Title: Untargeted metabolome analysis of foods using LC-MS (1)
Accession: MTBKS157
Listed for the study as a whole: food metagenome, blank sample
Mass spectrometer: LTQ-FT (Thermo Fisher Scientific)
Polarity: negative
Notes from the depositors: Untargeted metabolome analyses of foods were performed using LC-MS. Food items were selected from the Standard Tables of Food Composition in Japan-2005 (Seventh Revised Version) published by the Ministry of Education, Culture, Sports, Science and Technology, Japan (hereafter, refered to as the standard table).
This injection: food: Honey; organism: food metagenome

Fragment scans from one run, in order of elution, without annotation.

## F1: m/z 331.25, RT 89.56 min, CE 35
313.37:100 251.28:19 253.17:15 269.55:8 295.26:7 235.47:7 287.35:6 312.75:5 299.45:5 268.91:4

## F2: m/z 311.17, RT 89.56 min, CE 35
183.07:100 293.19:52 249.32:29 267.33:17 183.97:17 311.26:14 197.14:11 247.38:5 170.21:5

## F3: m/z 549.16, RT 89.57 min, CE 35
503.23:100 531.12:19 530.21:11 548.80:11 502.59:10 459.59:9 375.14:8 493.80:6 160.96:6 403.78:5

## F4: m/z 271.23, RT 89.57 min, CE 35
253.21:100 225.29:47 227.19:30 255.10:21 235.30:15 199.25:11 93.07:9 213.02:6 241.24:6 211.24:6

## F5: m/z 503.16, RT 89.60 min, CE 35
323.16:100 485.07:75 341.10:71 178.81:47 221.27:35 160.98:28 443.01:27 361.06:26 457.12:26 461.47:25

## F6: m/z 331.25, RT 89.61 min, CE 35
313.21:100 251.33:16 253.17:10 284.96:4

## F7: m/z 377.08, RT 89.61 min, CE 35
161.06:100 179.00:78 341.21:59 359.04:44 262.94:27 331.49:20 333.11:17 118.83:17 297.34:17 357.65:14

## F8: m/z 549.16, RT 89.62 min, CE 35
503.20:100 487.32:11 493.42:11 505.15:10 452.77:9 461.37:8 489.44:6 530.67:6 434.66:6 339.13:6

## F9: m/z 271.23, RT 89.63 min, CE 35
253.25:100 225.20:91 227.09:35 255.16:17 251.33:11 242.91:11 211.00:8 190.97:7 99.13:6 199.32:5

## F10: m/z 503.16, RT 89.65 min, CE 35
323.23:100 221.05:46 341.17:34 160.98:34 458.91:26 280.88:18 407.17:18 411.99:12 263.18:11 178.90:9

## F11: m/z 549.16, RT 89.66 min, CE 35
503.15:100 531.56:31 505.15:8 513.78:5 458.56:5 481.09:5 300.12:5

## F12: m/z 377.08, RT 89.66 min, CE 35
341.21:100 160.97:94 178.96:93 359.08:45 333.35:29 280.85:25 221.08:24 340.45:23 262.97:20 297.47:18
